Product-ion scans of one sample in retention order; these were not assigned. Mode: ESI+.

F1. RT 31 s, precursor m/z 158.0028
78.998 <22>
97.008 <58>
106.992 <90>
125.003 <100>
158.003 <3>

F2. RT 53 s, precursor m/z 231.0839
83.050 <3>
84.045 <3>
111.044 <5>
125.060 <3>
126.055 <4>
143.086 <3>
146.081 <4>
153.066 <3>
156.066 <3>
157.101 <3>
167.082 <4>
171.117 <4>
185.133 <4>
195.114 <3>
199.058 <6>
213.090 <2>
213.125 <4>
231.084 <100>

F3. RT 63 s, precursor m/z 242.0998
124.076 <2>
136.075 <2>
137.096 <2>
150.055 <2>
150.092 <2>
154.086 <2>
157.838 <2>
165.092 <2>
168.101 <2>
182.117 <3>
196.132 <2>
197.091 <2>
201.074 <2>
210.074 <3>
224.091 <4>
224.127 <3>
224.163 <2>
242.099 <100>

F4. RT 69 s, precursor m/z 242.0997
99.044 <2>
110.060 <2>
121.101 <2>
135.080 <2>
150.054 <2>
152.106 <2>
182.117 <5>
182.153 <2>
193.194 <2>
196.133 <3>
197.092 <3>
201.072 <2>
207.099 <2>
224.090 <5>
224.126 <4>
224.163 <3>
225.123 <2>
242.099 <100>

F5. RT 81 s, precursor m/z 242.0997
82.066 <1>
107.085 <2>
124.076 <1>
141.065 <2>
142.086 <2>
150.091 <2>
168.139 <2>
174.055 <2>
182.081 <3>
182.117 <2>
183.077 <2>
196.095 <3>
196.133 <3>
210.928 <1>
224.091 <3>
224.128 <4>
224.164 <2>
242.099 <100>

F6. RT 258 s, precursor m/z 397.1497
213.092 <53>
227.107 <57>
241.122 <44>
245.117 <52>
269.118 <44>
273.113 <68>
287.128 <58>
291.125 <44>
301.108 <50>
315.124 <79>
319.121 <68>
333.135 <94>
351.151 <44>
361.130 <78>
362.126 <61>
365.133 <64>
379.140 <100>
380.133 <81>

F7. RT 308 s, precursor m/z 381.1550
171.117 <43>
215.106 <67>
229.122 <65>
243.102 <57>
257.117 <81>
271.134 <51>
275.129 <45>
285.113 <61>
299.128 <67>
303.125 <68>
317.140 <88>
321.139 <43>
335.151 <55>
345.133 <63>
349.139 <66>
363.147 <94>
364.139 <53>
381.160 <100>

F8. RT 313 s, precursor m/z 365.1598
157.101 <49>
171.117 <41>
199.112 <46>
227.107 <48>
241.122 <64>
245.116 <44>
255.138 <47>
259.132 <44>
269.118 <42>
273.115 <41>
283.134 <50>
287.130 <53>
301.145 <75>
305.145 <45>
319.155 <67>
329.139 <59>
333.143 <69>
347.152 <100>

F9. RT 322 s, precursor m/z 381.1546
173.096 <51>
187.111 <45>
215.107 <50>
229.122 <60>
243.102 <62>
243.138 <46>
257.117 <68>
271.133 <59>
275.128 <52>
285.113 <61>
303.124 <76>
317.139 <86>
321.137 <45>
335.150 <45>
345.133 <56>
349.136 <67>
363.143 <76>
381.159 <100>

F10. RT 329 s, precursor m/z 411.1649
213.092 <61>
227.107 <76>
245.117 <60>
255.102 <70>
269.118 <58>
273.113 <65>
287.129 <68>
315.123 <74>
329.139 <54>
333.135 <77>
347.150 <63>
361.129 <58>
375.144 <68>
376.142 <67>
379.148 <74>
393.155 <76>
394.152 <100>
411.170 <61>

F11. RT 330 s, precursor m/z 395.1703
201.091 <52>
215.107 <52>
229.122 <54>
243.102 <48>
243.138 <48>
257.117 <65>
271.133 <66>
285.149 <47>
299.128 <72>
303.125 <47>
313.144 <67>
317.140 <75>
331.155 <83>
359.150 <64>
363.152 <70>
377.163 <84>
378.158 <62>
395.176 <100>

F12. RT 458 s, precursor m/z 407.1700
199.112 <28>
213.127 <32>
223.113 <29>
225.128 <27>
227.106 <39>
241.123 <43>
255.101 <36>
255.138 <31>
269.118 <58>
283.133 <28>
287.128 <39>
297.112 <33>
301.144 <31>
315.123 <37>
329.138 <48>
347.150 <36>
375.141 <39>
407.168 <100>

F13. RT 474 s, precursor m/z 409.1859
211.112 <55>
215.107 <60>
225.127 <59>
229.123 <71>
239.107 <64>
243.102 <58>
243.139 <69>
253.123 <74>
257.118 <74>
271.133 <86>
285.112 <52>
285.149 <57>
299.128 <90>
313.143 <65>
317.139 <89>
331.154 <100>
359.150 <63>
377.160 <72>

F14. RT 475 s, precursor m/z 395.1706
157.101 <63>
173.096 <56>
201.091 <58>
211.112 <51>
215.107 <74>
229.122 <76>
243.102 <74>
257.118 <96>
257.154 <53>
271.134 <61>
275.128 <67>
285.112 <72>
303.123 <76>
317.139 <100>
317.175 <54>
345.133 <53>
363.142 <67>
395.168 <76>

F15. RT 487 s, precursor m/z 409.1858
201.092 <49>
211.112 <60>
215.107 <51>
229.122 <64>
239.108 <51>
243.101 <47>
243.139 <69>
253.123 <50>
257.118 <85>
271.133 <87>
285.112 <53>
299.128 <83>
313.144 <51>
317.139 <69>
331.154 <100>
349.164 <47>
359.149 <63>
377.162 <63>

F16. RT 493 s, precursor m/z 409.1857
95.050 <84>
211.112 <67>
215.107 <59>
225.127 <53>
229.122 <68>
239.108 <58>
243.102 <53>
243.138 <54>
253.122 <64>
257.117 <86>
271.133 <84>
285.113 <54>
299.128 <78>
317.139 <82>
331.154 <100>
359.149 <56>
377.160 <84>
409.190 <66>

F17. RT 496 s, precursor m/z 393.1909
157.101 <50>
199.111 <54>
227.106 <58>
227.143 <54>
241.122 <71>
255.102 <50>
255.138 <88>
269.153 <51>
273.114 <53>
273.147 <58>
283.133 <67>
297.149 <53>
301.144 <77>
315.159 <100>
333.170 <60>
343.154 <66>
361.167 <67>
375.179 <57>

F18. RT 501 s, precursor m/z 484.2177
241.122 <48>
269.117 <58>
297.112 <66>
301.143 <48>
311.127 <50>
315.122 <66>
329.139 <67>
343.117 <53>
343.155 <49>
357.133 <74>
357.171 <50>
375.143 <79>
389.155 <81>
403.131 <47>
407.168 <58>
417.145 <49>
417.202 <51>
435.161 <100>

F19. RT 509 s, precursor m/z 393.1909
157.101 <57>
171.117 <63>
199.112 <66>
213.092 <57>
213.127 <60>
227.107 <70>
241.122 <80>
255.138 <95>
273.149 <70>
283.133 <74>
297.148 <56>
301.144 <67>
315.160 <100>
333.170 <55>
343.155 <77>
361.166 <82>
375.180 <56>
393.197 <96>

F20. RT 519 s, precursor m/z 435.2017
109.065 <57>
157.101 <56>
177.091 <55>
223.112 <64>
237.128 <67>
241.123 <70>
255.138 <60>
269.154 <63>
283.133 <56>
297.149 <82>
311.128 <56>
325.143 <86>
339.159 <64>
343.154 <100>
357.170 <85>
375.184 <63>
385.163 <66>
403.175 <95>

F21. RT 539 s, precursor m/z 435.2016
107.086 <20>
119.086 <27>
123.081 <22>
237.129 <21>
241.123 <20>
255.139 <25>
265.122 <29>
269.119 <22>
283.133 <30>
297.149 <34>
311.165 <20>
325.143 <33>
343.154 <35>
357.171 <29>
375.180 <21>
385.164 <23>
403.177 <35>
435.206 <100>

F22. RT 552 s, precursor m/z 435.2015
119.086 <22>
223.112 <24>
237.128 <27>
241.123 <31>
255.102 <22>
255.138 <24>
265.123 <31>
269.152 <21>
283.133 <35>
297.149 <38>
311.129 <22>
315.159 <27>
325.143 <28>
343.154 <34>
357.170 <31>
375.180 <23>
403.172 <33>
435.206 <100>

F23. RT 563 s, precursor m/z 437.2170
107.086 <28>
119.086 <28>
135.080 <30>
157.101 <33>
159.080 <30>
173.096 <28>
225.128 <39>
253.124 <28>
267.138 <38>
281.154 <30>
285.149 <33>
299.164 <34>
313.143 <42>
327.159 <48>
345.170 <29>
359.186 <34>
405.196 <42>
437.215 <100>

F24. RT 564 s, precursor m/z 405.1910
157.101 <31>
211.113 <31>
225.127 <40>
239.107 <33>
239.143 <32>
253.123 <46>
267.138 <53>
271.133 <30>
281.118 <32>
285.149 <54>
295.133 <36>
299.165 <30>
313.144 <55>
327.159 <38>
327.196 <31>
345.170 <35>
373.163 <47>
405.189 <100>

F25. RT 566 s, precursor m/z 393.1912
171.117 <49>
199.112 <48>
213.127 <60>
223.112 <45>
227.107 <49>
241.122 <66>
245.117 <45>
255.138 <70>
269.153 <48>
273.149 <63>
283.133 <74>
301.143 <92>
315.159 <86>
329.138 <47>
333.170 <51>
343.154 <44>
361.165 <75>
393.195 <100>

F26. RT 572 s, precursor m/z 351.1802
83.050 <62>
157.101 <47>
167.071 <57>
171.117 <66>
185.132 <61>
199.112 <46>
213.127 <87>
219.102 <61>
231.138 <68>
241.122 <62>
245.154 <56>
251.128 <88>
259.133 <95>
273.148 <100>
291.159 <59>
301.143 <93>
319.154 <69>
351.185 <80>

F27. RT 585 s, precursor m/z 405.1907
157.101 <37>
159.117 <35>
183.116 <36>
211.112 <40>
213.127 <34>
225.128 <47>
229.123 <39>
253.123 <57>
267.138 <47>
271.133 <38>
285.148 <47>
295.133 <43>
313.143 <56>
327.163 <38>
327.196 <34>
345.169 <39>
373.160 <46>
405.187 <100>

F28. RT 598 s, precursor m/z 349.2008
145.101 <58>
157.102 <45>
159.117 <46>
211.148 <46>
215.107 <58>
215.143 <50>
229.123 <82>
229.158 <48>
243.138 <55>
257.117 <57>
257.154 <78>
271.170 <68>
289.144 <69>
289.180 <66>
299.164 <46>
317.138 <50>
317.175 <100>
349.205 <70>

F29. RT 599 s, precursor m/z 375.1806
171.117 <42>
195.117 <47>
209.133 <45>
223.113 <51>
237.128 <42>
237.164 <54>
241.122 <66>
255.139 <81>
265.158 <46>
269.154 <44>
283.133 <78>
283.169 <71>
297.185 <61>
311.164 <61>
315.159 <76>
343.153 <56>
343.191 <100>
375.178 <79>

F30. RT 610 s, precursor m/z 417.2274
107.086 <37>
119.086 <35>
121.101 <36>
157.101 <35>
159.117 <39>
171.117 <38>
187.112 <37>
283.169 <36>
297.185 <37>
307.170 <45>
311.164 <59>
325.180 <54>
339.196 <42>
353.175 <52>
357.206 <40>
367.191 <78>
385.201 <66>
417.234 <100>

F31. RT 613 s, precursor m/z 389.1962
81.071 <32>
95.086 <35>
119.086 <39>
145.101 <31>
157.101 <38>
209.133 <51>
227.142 <33>
237.128 <46>
241.122 <35>
255.138 <41>
269.154 <54>
279.138 <40>
297.149 <69>
297.185 <32>
311.164 <43>
329.175 <57>
357.170 <51>
389.194 <100>

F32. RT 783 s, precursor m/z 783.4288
85.085 <4>
176.046 <5>
184.073 <7>
226.951 <9>
261.994 <6>
270.986 <9>
273.179 <9>
285.242 <7>
329.029 <10>
475.736 <5>
555.220 <59>
783.430 <100>

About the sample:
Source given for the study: environmental samples
Instrument: Q Exactive
Preparation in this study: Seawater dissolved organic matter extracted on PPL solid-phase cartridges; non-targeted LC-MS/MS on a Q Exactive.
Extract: PPL solid-phase extraction
Setting: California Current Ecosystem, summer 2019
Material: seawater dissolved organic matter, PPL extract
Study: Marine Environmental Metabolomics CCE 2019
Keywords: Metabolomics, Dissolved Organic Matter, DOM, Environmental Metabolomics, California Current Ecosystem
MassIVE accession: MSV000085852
